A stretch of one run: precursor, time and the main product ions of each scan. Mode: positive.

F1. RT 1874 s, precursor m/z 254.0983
[254.098, 87]; [252.107, 37]; [245.091, 53]; [243.134, 50]; [236.095, 100]; [235.951, 42]; [234.940, 64]; [230.932, 46]; [227.083, 73]; [217.936, 43]; [213.919, 38]; [208.113, 50]; [206.916, 35]; [205.061, 33]; [196.979, 35]; [194.106, 36]; [192.045, 36]; [183.908, 32]; [181.966, 50]; [180.911, 35]; [169.052, 41]; [158.997, 33]; [155.062, 46]; [154.941, 43]; [135.079, 37]; [135.044, 36]; [110.979, 40]; [102.919, 36]

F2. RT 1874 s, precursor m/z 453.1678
[453.169, 100]; [435.245, 11]; [428.760, 11]; [422.826, 10]; [398.992, 11]; [397.853, 10]; [395.698, 13]; [395.259, 19]; [382.718, 11]; [355.919, 12]; [345.076, 11]; [311.254, 54]; [311.189, 24]; [304.117, 11]; [291.914, 10]; [280.260, 24]; [265.944, 14]; [238.116, 12]; [208.025, 12]; [195.100, 14]; [184.075, 11]; [180.956, 10]; [165.166, 11]; [154.007, 11]; [135.115, 13]; [119.090, 11]; [109.106, 14]; [98.982, 11]

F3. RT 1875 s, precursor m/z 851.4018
[848.625, 7]; [848.474, 7]; [828.976, 5]; [807.994, 11]; [803.452, 4]; [755.591, 7]; [725.148, 4]; [647.923, 5]; [646.426, 7]; [645.419, 5]; [623.081, 4]; [563.968, 5]; [439.199, 11]; [438.193, 34]; [437.280, 5]; [437.191, 100]; [437.039, 4]; [435.929, 6]; [423.289, 5]; [391.166, 5]; [344.337, 6]; [315.713, 4]; [271.826, 5]; [266.184, 6]; [245.942, 5]; [184.072, 4]; [104.119, 5]; [104.105, 5]

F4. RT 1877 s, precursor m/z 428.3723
[428.370, 100]; [426.817, 10]; [425.820, 9]; [425.325, 7]; [395.275, 8]; [386.915, 9]; [385.902, 8]; [385.360, 8]; [378.888, 9]; [359.164, 11]; [331.291, 7]; [321.199, 8]; [311.178, 7]; [302.983, 10]; [292.117, 7]; [281.133, 8]; [257.162, 8]; [234.067, 8]; [229.084, 10]; [227.201, 9]; [213.111, 8]; [196.109, 8]; [152.054, 9]; [149.046, 7]; [144.099, 7]; [133.087, 8]; [130.024, 9]; [110.977, 7]

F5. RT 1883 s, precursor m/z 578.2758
[578.277, 100]; [572.274, 25]; [545.964, 25]; [532.280, 21]; [513.312, 20]; [511.561, 21]; [494.323, 36]; [491.298, 21]; [473.758, 27]; [447.195, 20]; [420.219, 25]; [417.338, 20]; [417.177, 34]; [361.283, 41]; [311.245, 22]; [309.025, 23]; [294.880, 21]; [286.066, 28]; [254.996, 23]; [236.985, 20]; [198.968, 20]; [184.081, 24]; [176.940, 21]; [164.018, 21]; [151.097, 22]; [135.125, 29]; [129.092, 21]; [124.993, 21]

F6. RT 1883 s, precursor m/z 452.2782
[450.737, 34]; [450.362, 37]; [449.763, 36]; [441.222, 33]; [435.274, 40]; [434.255, 100]; [426.207, 34]; [413.981, 41]; [403.070, 38]; [394.768, 51]; [391.232, 39]; [376.809, 38]; [368.128, 46]; [359.172, 38]; [341.245, 34]; [329.198, 37]; [312.249, 39]; [311.256, 98]; [293.158, 32]; [278.011, 42]; [231.982, 33]; [226.961, 34]; [219.213, 49]; [205.095, 31]; [203.005, 37]; [200.945, 33]; [173.076, 35]; [109.085, 32]

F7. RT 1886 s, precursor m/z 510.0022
[507.330, 36]; [507.268, 41]; [505.379, 43]; [484.255, 36]; [480.294, 40]; [479.327, 33]; [476.316, 35]; [469.798, 34]; [466.189, 37]; [462.512, 40]; [447.181, 37]; [432.752, 48]; [418.041, 43]; [408.269, 44]; [396.756, 33]; [392.856, 38]; [389.906, 47]; [368.152, 33]; [362.250, 38]; [329.213, 47]; [311.194, 40]; [303.144, 100]; [282.088, 44]; [250.957, 39]; [226.973, 38]; [153.896, 42]; [135.012, 45]; [104.100, 39]

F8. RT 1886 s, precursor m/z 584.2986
[584.296, 24]; [582.327, 39]; [573.274, 25]; [564.854, 24]; [543.283, 31]; [531.927, 27]; [517.311, 37]; [516.311, 100]; [512.795, 35]; [509.311, 24]; [501.319, 23]; [469.268, 32]; [465.871, 25]; [457.232, 41]; [447.191, 26]; [437.293, 23]; [354.844, 27]; [311.243, 35]; [293.895, 29]; [203.009, 33]; [187.099, 34]; [180.067, 31]; [173.079, 26]; [163.159, 31]; [162.028, 25]; [146.980, 46]; [131.115, 32]; [118.088, 23]

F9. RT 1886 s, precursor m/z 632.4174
[632.416, 100]; [629.908, 50]; [629.409, 40]; [625.731, 41]; [614.397, 42]; [596.432, 48]; [571.472, 40]; [564.760, 40]; [539.378, 46]; [530.452, 60]; [512.345, 46]; [504.807, 50]; [491.312, 50]; [462.346, 39]; [457.021, 50]; [452.509, 37]; [430.950, 38]; [429.840, 50]; [402.085, 52]; [401.475, 52]; [386.798, 38]; [297.169, 43]; [274.209, 53]; [183.135, 42]; [165.100, 52]; [147.118, 37]; [146.980, 39]; [124.999, 42]

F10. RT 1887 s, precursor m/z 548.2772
[548.272, 100]; [546.281, 34]; [543.686, 33]; [538.981, 37]; [537.532, 30]; [524.842, 26]; [524.282, 27]; [518.335, 26]; [517.326, 26]; [512.021, 35]; [505.285, 28]; [505.229, 35]; [495.318, 47]; [395.256, 34]; [394.758, 27]; [364.278, 33]; [251.045, 29]; [210.969, 26]; [207.999, 31]; [205.104, 29]; [195.003, 28]; [161.156, 28]; [133.099, 28]; [129.051, 29]; [123.121, 30]; [121.098, 27]; [119.089, 33]; [93.075, 37]

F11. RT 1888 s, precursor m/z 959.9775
[959.975, 100]; [958.378, 25]; [957.976, 42]; [957.547, 19]; [955.364, 20]; [918.602, 27]; [875.582, 25]; [873.588, 25]; [872.789, 24]; [852.326, 41]; [850.707, 18]; [826.363, 37]; [813.353, 20]; [808.206, 39]; [780.533, 22]; [678.307, 40]; [659.240, 32]; [609.419, 25]; [607.305, 32]; [499.327, 56]; [454.168, 26]; [436.856, 38]; [428.362, 21]; [412.332, 34]; [265.164, 40]; [189.174, 27]; [172.138, 5]; [120.102, 42]

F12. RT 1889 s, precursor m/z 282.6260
[280.907, 34]; [270.053, 32]; [267.110, 30]; [259.132, 31]; [259.098, 36]; [257.025, 31]; [251.896, 35]; [249.083, 30]; [243.069, 49]; [236.025, 35]; [228.983, 33]; [210.968, 61]; [192.955, 43]; [179.036, 35]; [175.041, 32]; [172.953, 45]; [159.133, 40]; [154.940, 61]; [154.917, 35]; [147.014, 35]; [139.144, 35]; [139.008, 32]; [136.932, 100]; [118.920, 56]; [114.993, 32]; [105.004, 37]; [97.100, 31]; [83.939, 35]

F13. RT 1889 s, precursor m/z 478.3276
[476.347, 31]; [466.742, 26]; [461.247, 28]; [453.220, 22]; [450.734, 22]; [449.515, 30]; [441.866, 22]; [440.889, 31]; [433.145, 27]; [427.004, 23]; [420.182, 26]; [406.691, 23]; [385.751, 31]; [380.915, 34]; [373.182, 29]; [344.131, 24]; [339.290, 29]; [338.325, 23]; [338.278, 40]; [337.273, 100]; [335.011, 24]; [322.055, 21]; [292.988, 24]; [249.193, 22]; [249.086, 25]; [244.927, 29]; [209.202, 25]; [177.120, 26]

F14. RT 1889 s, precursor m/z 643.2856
[643.289, 100]; [640.929, 23]; [612.712, 31]; [596.145, 24]; [584.771, 26]; [564.287, 29]; [538.330, 28]; [529.783, 27]; [526.712, 29]; [512.709, 37]; [505.455, 23]; [465.879, 25]; [465.171, 36]; [455.555, 27]; [453.241, 24]; [448.049, 27]; [401.279, 29]; [361.206, 25]; [357.072, 36]; [314.083, 30]; [296.190, 32]; [283.018, 60]; [281.187, 32]; [254.152, 40]; [242.939, 32]; [203.022, 24]; [162.018, 25]; [147.084, 22]

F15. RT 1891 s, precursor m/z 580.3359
[580.336, 55]; [578.347, 32]; [577.361, 28]; [522.785, 25]; [518.008, 25]; [507.029, 28]; [505.217, 27]; [490.215, 30]; [481.716, 25]; [478.317, 29]; [451.305, 29]; [446.148, 25]; [412.778, 36]; [407.790, 30]; [374.935, 27]; [358.709, 30]; [308.082, 100]; [299.140, 26]; [244.983, 28]; [235.048, 28]; [180.962, 33]; [179.052, 32]; [175.059, 27]; [164.156, 27]; [162.017, 44]; [149.128, 54]; [133.096, 25]; [104.107, 60]

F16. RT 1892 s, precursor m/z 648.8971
[648.896, 100]; [645.942, 24]; [616.650, 26]; [612.259, 22]; [602.199, 28]; [597.655, 24]; [588.214, 23]; [581.337, 23]; [543.523, 31]; [543.323, 27]; [542.388, 24]; [533.252, 23]; [521.198, 35]; [517.795, 22]; [512.258, 26]; [508.194, 22]; [504.230, 28]; [504.199, 22]; [503.185, 46]; [457.756, 28]; [386.281, 22]; [384.010, 26]; [339.184, 22]; [330.976, 22]; [291.163, 29]; [265.828, 29]; [201.108, 24]; [184.072, 24]

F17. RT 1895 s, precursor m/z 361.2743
[318.904, 54]; [310.835, 62]; [309.886, 69]; [303.150, 82]; [302.803, 75]; [299.976, 53]; [294.897, 56]; [293.874, 66]; [268.288, 57]; [263.915, 63]; [262.006, 57]; [258.894, 54]; [246.185, 82]; [231.102, 62]; [227.180, 66]; [224.938, 94]; [222.929, 62]; [205.215, 59]; [200.956, 81]; [189.157, 76]; [174.946, 65]; [171.117, 69]; [154.944, 59]; [149.129, 54]; [146.963, 56]; [105.067, 59]; [99.079, 100]; [91.062, 65]

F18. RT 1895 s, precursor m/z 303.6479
[301.901, 43]; [297.145, 43]; [289.200, 36]; [273.159, 46]; [271.125, 76]; [264.158, 36]; [263.144, 44]; [255.091, 34]; [254.240, 44]; [251.193, 34]; [240.136, 42]; [240.098, 92]; [234.966, 39]; [234.122, 54]; [232.064, 38]; [211.119, 50]; [206.991, 35]; [206.842, 39]; [201.165, 42]; [184.068, 83]; [180.973, 45]; [149.019, 36]; [146.987, 36]; [141.039, 36]; [124.998, 100]; [107.088, 38]; [104.997, 35]; [104.106, 38]

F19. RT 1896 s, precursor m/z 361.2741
[361.278, 52]; [358.370, 68]; [352.182, 69]; [339.938, 52]; [337.202, 57]; [304.144, 78]; [275.864, 69]; [274.093, 57]; [273.143, 60]; [270.307, 58]; [269.295, 63]; [265.027, 65]; [254.884, 63]; [249.177, 69]; [246.167, 69]; [232.076, 74]; [201.058, 88]; [193.080, 89]; [183.119, 62]; [179.968, 55]; [173.133, 75]; [167.003, 100]; [147.110, 71]; [132.867, 89]; [131.078, 51]; [127.022, 80]; [124.081, 63]; [58.060, 62]

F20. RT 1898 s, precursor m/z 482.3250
[482.324, 100]; [464.307, 20]; [454.816, 19]; [450.493, 21]; [438.216, 22]; [434.677, 24]; [422.083, 23]; [421.724, 26]; [413.827, 23]; [413.091, 18]; [407.015, 20]; [385.293, 22]; [365.158, 22]; [351.827, 18]; [348.653, 25]; [340.272, 18]; [339.282, 23]; [334.112, 22]; [311.157, 26]; [284.105, 25]; [280.077, 21]; [270.121, 23]; [184.072, 90]; [163.026, 23]; [147.069, 19]; [136.927, 20]; [124.999, 20]; [104.121, 18]

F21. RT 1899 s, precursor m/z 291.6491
[277.130, 55]; [275.154, 65]; [271.137, 57]; [259.034, 61]; [249.227, 54]; [247.003, 52]; [240.099, 100]; [233.022, 58]; [227.027, 55]; [219.999, 51]; [216.975, 73]; [213.039, 49]; [208.002, 54]; [205.050, 52]; [198.969, 89]; [185.080, 48]; [184.077, 58]; [182.839, 55]; [177.014, 54]; [176.932, 74]; [165.179, 55]; [158.974, 58]; [154.998, 54]; [129.071, 60]; [125.004, 49]; [112.991, 54]; [107.078, 52]; [104.111, 55]

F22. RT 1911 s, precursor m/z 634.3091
[632.307, 31]; [631.028, 37]; [615.303, 37]; [612.785, 38]; [596.173, 41]; [586.238, 33]; [571.246, 37]; [571.142, 32]; [567.327, 50]; [566.361, 35]; [566.316, 100]; [563.682, 34]; [563.328, 37]; [522.844, 30]; [510.761, 36]; [505.204, 30]; [485.791, 42]; [453.782, 42]; [438.774, 33]; [383.260, 44]; [295.099, 39]; [238.939, 34]; [227.129, 34]; [225.119, 40]; [221.133, 31]; [177.141, 48]; [146.982, 36]; [104.103, 37]

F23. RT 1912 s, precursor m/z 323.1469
[323.145, 100]; [302.105, 57]; [301.148, 38]; [295.717, 29]; [292.151, 41]; [290.903, 72]; [285.289, 48]; [280.897, 49]; [278.907, 37]; [274.953, 46]; [268.291, 40]; [253.135, 38]; [251.152, 46]; [232.121, 41]; [203.019, 76]; [194.026, 13]; [191.863, 60]; [188.958, 45]; [166.067, 55]; [128.983, 41]

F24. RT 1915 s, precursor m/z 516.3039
[516.306, 100]; [514.457, 37]; [514.350, 59]; [513.323, 50]; [512.835, 40]; [497.191, 37]; [491.280, 44]; [483.980, 33]; [483.755, 34]; [481.253, 31]; [470.137, 35]; [457.222, 51]; [450.995, 44]; [432.279, 45]; [432.230, 37]; [374.115, 37]; [358.050, 37]; [323.322, 31]; [307.210, 30]; [305.136, 33]; [303.154, 32]; [299.160, 30]; [259.115, 60]; [184.081, 54]; [168.162, 37]; [135.155, 31]; [122.075, 32]; [104.108, 32]

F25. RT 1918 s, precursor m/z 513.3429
[513.346, 100]; [508.705, 48]; [508.266, 40]; [508.001, 48]; [497.351, 65]; [484.771, 65]; [468.225, 42]; [458.858, 52]; [457.297, 47]; [457.219, 92]; [451.667, 43]; [434.246, 61]; [427.699, 61]; [402.930, 46]; [387.263, 40]; [369.243, 43]; [367.194, 45]; [311.264, 63]; [303.139, 88]; [295.906, 49]; [264.006, 61]; [260.108, 52]; [259.113, 82]; [255.205, 46]; [184.073, 44]; [146.978, 93]; [135.118, 40]; [104.107, 73]

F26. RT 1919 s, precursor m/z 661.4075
[661.404, 99]; [659.376, 40]; [657.925, 26]; [630.868, 44]; [600.259, 37]; [571.242, 26]; [570.262, 31]; [565.723, 34]; [564.740, 26]; [564.250, 31]; [545.281, 29]; [524.701, 30]; [521.202, 26]; [503.190, 93]; [455.945, 34]; [438.924, 37]; [381.218, 27]; [305.981, 37]; [299.002, 29]; [279.160, 39]; [229.885, 37]; [205.138, 26]; [189.127, 28]; [185.083, 26]; [184.076, 100]; [171.036, 34]; [160.997, 28]; [104.107, 29]

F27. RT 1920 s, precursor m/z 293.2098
[293.212, 100]; [291.204, 25]; [287.055, 27]; [245.098, 33]; [244.951, 22]; [231.011, 24]; [216.946, 33]; [206.053, 32]; [193.031, 27]; [192.070, 23]; [180.906, 21]; [174.134, 22]; [172.992, 21]; [159.117, 23]; [158.083, 22]; [154.931, 23]; [137.129, 32]; [137.099, 23]; [135.982, 23]; [132.888, 23]; [131.090, 30]; [127.998, 21]; [121.106, 26]; [108.091, 27]; [104.109, 23]; [101.022, 24]; [74.969, 22]

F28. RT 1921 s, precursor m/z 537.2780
[537.279, 100]; [534.778, 84]; [534.341, 71]; [525.211, 41]; [520.519, 38]; [518.991, 40]; [512.538, 41]; [511.008, 38]; [509.991, 45]; [504.181, 40]; [503.560, 42]; [502.289, 39]; [498.486, 48]; [497.212, 39]; [497.182, 40]; [491.492, 49]; [484.280, 40]; [464.005, 39]; [451.675, 40]; [451.206, 40]; [377.152, 49]; [294.955, 37]; [294.174, 38]; [288.992, 39]; [281.981, 40]; [226.198, 65]; [179.105, 40]; [171.096, 37]

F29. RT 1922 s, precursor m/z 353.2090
[353.204, 100]; [351.194, 38]; [332.327, 28]; [331.877, 41]; [331.293, 28]; [315.222, 28]; [314.171, 42]; [313.303, 21]; [313.009, 41]; [312.316, 40]; [311.140, 28]; [304.155, 84]; [303.084, 18]; [297.906, 35]; [295.287, 18]; [287.231, 36]; [252.860, 25]; [251.102, 25]; [238.036, 49]; [232.215, 25]; [223.152, 25]; [219.873, 43]; [214.997, 34]; [204.950, 34]; [184.076, 38]; [179.971, 30]; [162.940, 60]; [113.077, 42]

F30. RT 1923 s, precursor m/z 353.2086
[353.211, 100]; [334.095, 24]; [332.298, 28]; [314.300, 22]; [313.153, 38]; [311.098, 29]; [309.078, 32]; [307.343, 24]; [305.151, 27]; [304.366, 32]; [304.149, 38]; [302.918, 28]; [296.994, 22]; [295.680, 22]; [295.284, 23]; [294.990, 23]; [271.152, 32]; [255.097, 36]; [246.975, 29]; [245.088, 22]; [240.176, 29]; [216.981, 23]; [215.102, 23]; [203.016, 24]; [191.033, 23]; [191.014, 24]; [136.922, 27]; [132.995, 25]

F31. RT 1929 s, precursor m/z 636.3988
[636.398, 100]; [634.114, 23]; [617.708, 22]; [616.362, 25]; [592.368, 26]; [581.553, 23]; [570.239, 23]; [566.321, 58]; [564.759, 29]; [552.268, 28]; [537.255, 22]; [524.286, 35]; [502.287, 21]; [498.190, 36]; [497.206, 21]; [491.192, 22]; [478.331, 39]; [459.259, 28]; [403.293, 22]; [365.021, 23]; [358.053, 22]; [338.898, 22]; [279.043, 22]; [253.990, 25]; [245.951, 21]; [230.150, 21]; [211.796, 28]; [184.072, 58]

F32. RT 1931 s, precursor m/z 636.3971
[636.403, 82]; [634.295, 66]; [627.358, 29]; [610.308, 31]; [607.388, 29]; [606.893, 33]; [606.355, 31]; [570.287, 31]; [566.407, 29]; [566.331, 100]; [550.224, 29]; [544.332, 28]; [542.231, 35]; [540.729, 31]; [531.261, 32]; [521.191, 31]; [507.240, 34]; [479.166, 79]; [476.296, 42]; [474.213, 30]; [429.177, 31]; [297.159, 37]; [272.818, 32]; [233.806, 31]; [184.072, 94]; [168.010, 31]; [146.980, 33]; [144.166, 44]

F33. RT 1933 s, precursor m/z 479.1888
[476.297, 63]; [466.540, 57]; [451.244, 67]; [439.411, 60]; [437.192, 46]; [432.250, 46]; [424.214, 67]; [420.226, 48]; [419.302, 47]; [406.730, 49]; [395.271, 47]; [369.097, 47]; [360.892, 44]; [346.055, 54]; [339.828, 44]; [338.316, 44]; [338.277, 84]; [337.271, 100]; [328.664, 56]; [263.243, 44]; [245.219, 50]; [198.046, 45]; [160.152, 64]; [136.929, 44]; [136.063, 48]; [124.120, 44]; [121.095, 43]; [97.062, 41]

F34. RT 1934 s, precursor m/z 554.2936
[552.304, 33]; [552.215, 33]; [551.314, 100]; [548.042, 28]; [547.335, 28]; [546.326, 30]; [544.336, 50]; [532.765, 33]; [532.293, 28]; [530.781, 27]; [525.411, 26]; [521.192, 37]; [508.256, 35]; [507.233, 38]; [502.316, 29]; [473.714, 26]; [473.199, 28]; [445.262, 27]; [361.274, 28]; [343.195, 30]; [301.973, 26]; [225.074, 30]; [192.961, 26]; [189.064, 28]; [184.070, 62]; [177.024, 25]; [165.020, 28]; [146.985, 28]

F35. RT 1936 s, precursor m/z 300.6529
[294.114, 36]; [293.183, 35]; [292.143, 34]; [291.133, 47]; [284.136, 35]; [283.198, 40]; [281.174, 35]; [280.714, 38]; [272.230, 50]; [266.110, 41]; [253.075, 34]; [250.935, 46]; [242.134, 45]; [228.056, 38]; [219.110, 35]; [212.926, 32]; [200.033, 33]; [199.033, 33]; [196.940, 34]; [195.186, 33]; [186.140, 35]; [184.073, 100]; [167.971, 33]; [159.118, 33]; [145.017, 41]; [131.008, 32]; [104.103, 53]; [97.066, 44]

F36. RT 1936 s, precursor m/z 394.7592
[392.781, 26]; [392.749, 60]; [391.250, 36]; [389.384, 38]; [386.888, 32]; [356.284, 26]; [343.192, 100]; [339.216, 26]; [337.001, 34]; [331.225, 26]; [319.818, 42]; [313.942, 28]; [309.176, 35]; [305.210, 25]; [293.178, 26]; [287.076, 25]; [283.898, 26]; [271.129, 26]; [264.261, 26]; [208.771, 34]; [189.160, 27]; [185.048, 28]; [180.960, 28]; [177.115, 25]; [165.156, 30]; [150.809, 28]; [140.987, 26]; [135.118, 37]

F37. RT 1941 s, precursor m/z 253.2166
[253.219, 51]; [240.102, 26]; [234.941, 43]; [233.080, 46]; [221.104, 36]; [216.944, 42]; [209.101, 39]; [207.051, 30]; [200.948, 38]; [199.917, 38]; [198.153, 34]; [197.150, 86]; [194.156, 38]; [192.186, 30]; [192.109, 42]; [188.013, 37]; [171.127, 34]; [169.120, 30]; [167.101, 31]; [142.091, 49]; [141.091, 100]; [129.092, 92]; [128.986, 27]; [127.078, 45]; [127.051, 33]; [126.102, 46]; [122.062, 33]; [97.070, 35]

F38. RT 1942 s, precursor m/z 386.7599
[384.338, 27]; [376.230, 41]; [374.454, 42]; [370.241, 28]; [368.204, 30]; [367.179, 38]; [365.919, 31]; [360.364, 33]; [358.788, 33]; [357.234, 28]; [353.104, 37]; [347.158, 29]; [336.067, 28]; [335.200, 27]; [332.740, 26]; [331.213, 63]; [329.197, 46]; [313.206, 31]; [311.187, 81]; [297.100, 37]; [293.223, 28]; [293.181, 100]; [284.152, 33]; [283.259, 25]; [217.913, 28]; [180.959, 66]; [163.034, 27]; [145.012, 28]

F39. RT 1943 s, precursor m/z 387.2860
[385.770, 27]; [371.684, 20]; [367.207, 22]; [365.690, 23]; [331.215, 53]; [329.211, 19]; [317.078, 25]; [313.197, 19]; [312.201, 22]; [311.263, 26]; [311.191, 100]; [305.143, 20]; [296.152, 21]; [295.194, 19]; [285.988, 19]; [282.883, 18]; [276.131, 19]; [267.147, 21]; [255.249, 20]; [240.786, 18]; [183.119, 26]; [180.962, 21]; [163.952, 18]; [162.943, 18]; [145.952, 20]; [104.105, 19]; [93.076, 20]; [71.043, 23]

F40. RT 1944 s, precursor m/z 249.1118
[249.112, 100]; [239.760, 47]; [234.083, 37]; [233.979, 36]; [232.925, 30]; [224.931, 38]; [223.137, 38]; [222.143, 54]; [221.151, 39]; [216.937, 18]; [213.140, 60]; [212.130, 49]; [206.067, 31]; [203.137, 55]; [195.138, 35]; [194.131, 82]; [189.111, 38]; [185.115, 38]; [184.972, 30]; [184.070, 36]; [180.099, 38]; [167.919, 42]; [162.991, 39]; [155.923, 46]; [155.013, 32]; [136.999, 34]; [136.950, 29]; [100.978, 30]

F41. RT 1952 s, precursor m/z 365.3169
[365.321, 100]; [363.241, 36]; [363.174, 43]; [363.147, 30]; [345.227, 30]; [341.892, 30]; [319.661, 36]; [316.869, 44]; [312.295, 35]; [300.148, 30]; [298.153, 36]; [297.265, 35]; [265.275, 41]; [255.208, 36]; [239.178, 29]; [234.086, 34]; [227.186, 35]; [200.153, 31]; [199.145, 31]; [184.083, 61]; [159.112, 27]; [143.832, 49]; [143.079, 30]; [142.020, 33]; [137.852, 30]; [131.083, 48]; [129.076, 31]; [128.068, 40]

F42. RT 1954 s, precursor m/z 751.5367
[751.528, 38]; [749.552, 31]; [744.894, 20]; [722.259, 16]; [717.154, 16]; [699.184, 16]; [696.788, 17]; [696.054, 16]; [683.239, 19]; [571.472, 22]; [549.483, 42]; [443.196, 16]; [441.276, 19]; [441.239, 20]; [399.767, 19]; [397.076, 16]; [381.249, 20]; [337.110, 18]; [305.192, 17]; [297.182, 19]; [275.194, 16]; [215.179, 17]; [204.094, 16]; [191.140, 24]; [184.072, 100]; [175.151, 17]; [146.981, 36]; [136.130, 24]

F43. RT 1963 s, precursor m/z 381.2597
[381.262, 100]; [373.789, 44]; [347.118, 44]; [319.082, 28]; [313.988, 43]; [313.181, 29]; [312.049, 39]; [309.172, 40]; [307.165, 49]; [296.100, 31]; [289.155, 43]; [285.175, 34]; [233.952, 29]; [231.171, 28]; [203.912, 36]; [199.148, 29]; [197.057, 38]; [188.988, 33]; [185.015, 33]; [184.904, 39]; [173.128, 29]; [173.078, 30]; [172.094, 41]; [165.018, 30]; [161.067, 36]; [145.101, 35]; [142.020, 25]; [109.102, 34]

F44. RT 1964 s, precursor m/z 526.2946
[526.292, 100]; [524.267, 53]; [511.291, 33]; [510.312, 37]; [509.284, 36]; [508.250, 36]; [506.286, 34]; [504.739, 52]; [487.704, 44]; [485.305, 36]; [444.977, 43]; [426.823, 39]; [426.745, 40]; [408.011, 33]; [403.976, 35]; [401.156, 33]; [394.740, 45]; [385.279, 40]; [371.225, 32]; [370.880, 33]; [367.183, 33]; [339.291, 40]; [324.828, 40]; [269.164, 44]; [265.974, 34]; [210.963, 32]; [197.107, 37]; [182.982, 31]

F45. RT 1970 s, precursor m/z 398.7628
[396.850, 40]; [389.760, 36]; [388.273, 36]; [386.772, 37]; [380.178, 36]; [378.134, 32]; [377.767, 34]; [355.215, 32]; [345.194, 50]; [343.195, 32]; [342.031, 38]; [339.217, 100]; [337.208, 82]; [335.291, 34]; [331.200, 48]; [321.212, 95]; [319.200, 58]; [313.204, 32]; [311.187, 75]; [297.320, 31]; [293.179, 76]; [267.157, 34]; [242.053, 32]; [221.947, 32]; [165.031, 31]; [163.113, 30]; [163.015, 61]; [105.040, 30]

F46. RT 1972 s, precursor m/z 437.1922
[437.188, 100]; [435.249, 34]; [434.755, 41]; [429.333, 53]; [428.732, 40]; [426.318, 40]; [413.726, 41]; [411.323, 36]; [399.302, 38]; [398.774, 44]; [389.654, 35]; [379.051, 42]; [355.230, 32]; [339.235, 37]; [331.207, 57]; [311.186, 64]; [309.154, 37]; [300.924, 40]; [294.177, 38]; [293.172, 46]; [285.246, 39]; [279.173, 40]; [271.083, 38]; [241.973, 44]; [231.141, 46]; [226.051, 34]; [144.857, 43]; [139.891, 32]

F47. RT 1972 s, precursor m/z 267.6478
[258.117, 37]; [240.100, 98]; [218.936, 38]; [217.001, 35]; [213.826, 35]; [212.144, 37]; [211.952, 39]; [210.978, 31]; [208.978, 34]; [198.960, 31]; [192.956, 39]; [184.072, 42]; [181.021, 72]; [180.960, 31]; [177.166, 42]; [172.948, 31]; [169.055, 37]; [158.927, 41]; [154.938, 100]; [152.948, 32]; [138.961, 43]; [137.097, 43]; [136.931, 79]; [127.947, 41]; [107.090, 43]; [104.109, 39]

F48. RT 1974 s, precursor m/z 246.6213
[236.092, 41]; [235.780, 31]; [233.162, 38]; [231.114, 29]; [228.970, 34]; [227.084, 35]; [223.916, 29]; [221.147, 100]; [212.143, 73]; [211.076, 29]; [203.930, 27]; [203.138, 61]; [198.128, 35]; [194.159, 47]; [194.129, 29]; [189.125, 31]; [180.943, 27]; [176.964, 29]; [176.943, 63]; [169.053, 38]; [159.120, 37]; [154.941, 54]; [143.001, 29]; [136.929, 36]; [135.070, 27]; [107.090, 36]; [93.076, 28]; [82.090, 38]

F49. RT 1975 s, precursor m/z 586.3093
[586.305, 13]; [543.699, 18]; [520.326, 21]; [519.324, 28]; [518.318, 100]; [510.752, 13]; [494.309, 14]; [467.220, 14]; [461.302, 17]; [452.199, 14]; [443.280, 14]; [431.020, 15]; [423.727, 13]; [393.735, 17]; [358.304, 16]; [334.712, 14]; [314.329, 15]; [314.282, 22]; [313.271, 31]; [300.137, 16]; [288.925, 14]; [239.228, 12]; [202.993, 15]; [184.071, 12]; [166.978, 15]; [146.979, 40]; [140.063, 13]; [136.918, 12]

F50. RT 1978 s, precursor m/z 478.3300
[476.328, 25]; [476.276, 100]; [475.319, 30]; [471.375, 24]; [454.723, 25]; [437.346, 38]; [434.228, 23]; [433.294, 29]; [433.243, 47]; [433.164, 23]; [432.809, 28]; [426.737, 30]; [385.742, 52]; [379.166, 28]; [376.909, 25]; [364.068, 27]; [314.270, 27]; [313.266, 30]; [305.268, 30]; [299.188, 25]; [240.108, 34]; [236.988, 29]; [224.106, 35]; [214.959, 38]; [184.074, 27]; [164.005, 44]; [120.962, 26]; [111.982, 28]

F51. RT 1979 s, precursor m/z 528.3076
[528.302, 92]; [526.806, 35]; [525.858, 40]; [515.756, 50]; [511.307, 42]; [510.281, 45]; [496.341, 100]; [482.754, 36]; [475.244, 37]; [389.288, 36]; [388.293, 35]; [387.283, 39]; [375.936, 44]; [373.692, 36]; [356.002, 35]; [355.274, 37]; [275.128, 37]; [236.012, 36]; [233.921, 41]; [217.159, 40]; [192.960, 44]; [186.153, 34]; [184.071, 73]; [172.864, 40]; [164.000, 34]; [149.901, 40]; [147.117, 44]; [104.099, 35]

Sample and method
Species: Mus musculus
Acquired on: maXis
Study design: Mass spectrometry of mouse samples from a maternal immune stimulation model of autism. Samples cover feces, intestine, cecum, brain and serum, plus plant feed and control runs.
Material: brain
Dataset: Autism MIA mouse model 20140808
